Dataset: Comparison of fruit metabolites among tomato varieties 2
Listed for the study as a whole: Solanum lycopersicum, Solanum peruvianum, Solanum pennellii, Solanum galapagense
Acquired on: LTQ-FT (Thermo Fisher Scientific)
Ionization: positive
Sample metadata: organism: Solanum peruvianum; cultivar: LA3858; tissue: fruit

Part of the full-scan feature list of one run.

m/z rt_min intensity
810.935 35.16 1.0e4
380.038 35.19 9.4e3
1118.685 35.22 8.3e3
381.035 35.25 2.1e4
759.557 35.25 1.5e4
810.881 35.25 1.2e4
610.294 35.25 9.8e3
249.206 35.28 5.0e4
476.276 35.28 3.4e4
324.207 35.31 8.4e3
207.159 35.31 6.0e3
476.277 35.34 5.8e4
382.029 35.34 1.8e4
236.178 35.34 5.8e3
540.621 35.37 5.8e3
249.206 35.40 4.8e4
143.060 35.40 6.6e3
235.183 35.43 2.9e4
376.042 35.46 3.3e4
758.553 35.49 3.6e4
311.222 35.49 1.4e4
697.480 35.49 8.2e3
267.236 35.49 7.8e3
380.042 35.49 6.8e3
293.211 35.52 2.0e4
758.585 35.52 2.0e4
470.357 35.52 1.6e4
540.939 35.52 1.3e4
236.184 35.55 7.2e4
378.039 35.55 3.0e4
253.086 35.55 2.9e4
1124.643 35.55 5.7e3
380.063 35.55 3.4e3
811.384 35.58 8.9e3
143.118 35.61 1.3e4
253.086 35.67 2.7e4
295.227 35.67 1.3e4
379.038 35.74 7.5e4
1123.639 35.77 9.0e3
757.541 35.77 6.9e3
377.041 35.80 7.0e4
253.086 35.80 2.3e4
709.479 35.83 9.4e3
249.206 35.86 4.1e4
539.632 35.86 9.8e3
545.944 35.89 1.3e4
518.317 35.95 2.9e4
810.433 35.95 1.3e4
1118.686 35.95 8.7e3
783.572 35.97 7.8e3
237.187 35.97 5.6e3
541.281 36.03 3.4e4
198.185 36.06 1.1e4
810.446 36.06 6.9e3
377.946 36.09 3.7e3
378.039 36.12 3.5e4
810.379 36.12 1.5e4
253.086 36.15 2.2e4
810.898 36.15 2.0e4
818.914 36.15 1.3e4
697.482 36.15 1.1e4
610.295 36.15 9.2e3
381.036 36.18 2.4e4
759.589 36.18 9.3e3
609.241 36.18 7.7e3
810.880 36.21 1.2e4
468.309 36.26 4.6e4
331.002 36.26 3.6e4
327.005 36.26 1.6e4
541.616 36.26 1.5e4
810.935 36.26 1.3e4
540.939 36.26 1.3e4
266.233 36.29 5.2e4
810.396 36.29 2.8e4
236.184 36.37 7.4e4
235.177 36.37 2.7e4
253.086 36.37 2.1e4
1101.661 36.37 8.9e3
1123.641 36.37 7.1e3
309.998 36.40 1.6e4
810.433 36.40 1.2e4
143.118 36.40 1.1e4
546.278 36.40 1.0e4
343.266 36.43 1.0e4
207.159 36.46 1.0e4
611.277 36.46 1.0e4
380.042 36.46 7.2e3
236.184 36.55 6.6e4
295.227 36.55 1.0e4
327.271 36.55 6.0e3
818.914 36.58 1.2e4
794.427 36.58 1.1e4
540.622 36.58 6.8e3
609.313 36.58 5.2e3
377.042 36.61 7.3e4
810.899 36.61 2.0e4
470.357 36.61 1.2e4
469.347 36.61 1.1e4
380.036 36.61 9.0e3
391.284 36.61 7.6e3
381.036 36.64 1.9e4
607.265 36.64 1.5e4
380.042 36.64 7.2e3
331.248 36.66 1.7e4
540.956 36.66 5.8e3
540.939 36.69 1.2e4
329.005 36.69 1.1e4
249.204 36.72 4.5e3
1495.769 36.75 1.1e4
545.944 36.75 1.1e4
379.039 36.78 7.3e4
309.998 36.78 1.7e4
470.357 36.78 1.3e4
198.185 36.78 1.1e4
810.446 36.81 5.6e3
235.176 36.88 7.4e3
394.302 36.88 6.9e3
610.303 36.88 5.9e3
760.561 36.91 6.6e3
382.029 36.94 1.4e4
783.572 36.94 1.1e4
1124.644 36.94 7.2e3
757.540 36.97 8.5e3
308.001 37.00 1.9e4
540.604 37.00 1.7e4
143.118 37.03 1.2e4
1120.731 37.06 1.3e4
379.038 37.08 7.4e4
239.212 37.08 1.2e4
1141.661 37.08 9.3e3
478.287 37.11 5.5e4
142.098 37.11 2.9e4
478.299 37.14 2.3e4
267.236 37.14 6.3e3
478.304 37.14 6.1e3
249.206 37.16 3.5e4
811.401 37.16 9.5e3
470.357 37.19 1.3e4
377.042 37.22 7.9e4
379.039 37.22 7.3e4
327.271 37.22 6.9e3
253.082 37.22 4.6e3
818.413 37.25 1.6e4
810.434 37.25 9.6e3
239.212 37.25 7.9e3
266.233 37.28 4.2e4
540.939 37.28 2.0e4
308.001 37.28 1.8e4
810.881 37.28 1.1e4
379.044 37.28 5.8e3
309.998 37.31 2.1e4
188.017 37.31 4.6e3
759.589 37.34 9.7e3
284.331 37.37 4.1e4
330.264 37.37 1.9e4
313.238 37.37 1.9e4
382.029 37.37 1.6e4
810.900 37.39 2.0e4
757.543 37.39 6.7e3
784.588 37.39 6.6e3
811.918 37.42 3.6e4
810.441 37.42 9.7e3
236.184 37.45 6.9e4
295.227 37.45 3.9e4
1119.689 37.45 6.5e3
760.556 37.45 6.3e3
486.431 37.48 1.2e4
379.039 37.51 7.5e4
266.233 37.51 3.6e4
142.098 37.51 2.6e4
380.037 37.51 9.8e3
610.296 37.51 9.2e3
609.241 37.51 6.9e3
1102.664 37.51 5.6e3
758.585 37.54 2.6e4
381.036 37.54 2.3e4
811.383 37.54 5.6e3
810.947 37.54 5.6e3
761.580 37.58 1.0e4
327.271 37.58 9.4e3
237.187 37.58 8.9e3
378.021 37.58 5.5e3
540.938 37.67 1.2e4
757.542 37.67 6.7e3
784.585 37.69 8.5e3
382.029 37.72 1.5e4
810.897 37.75 1.8e4
224.186 37.75 1.0e4
1102.667 37.78 7.2e3
478.287 37.81 3.1e4
810.434 37.81 1.3e4
143.118 37.81 1.1e4
783.573 37.81 1.0e4
759.602 37.81 5.8e3
343.267 37.83 1.3e4
332.280 37.86 1.9e4
761.581 37.86 1.1e4
271.188 37.86 9.1e3
376.023 37.89 6.2e3
379.039 37.92 8.2e4
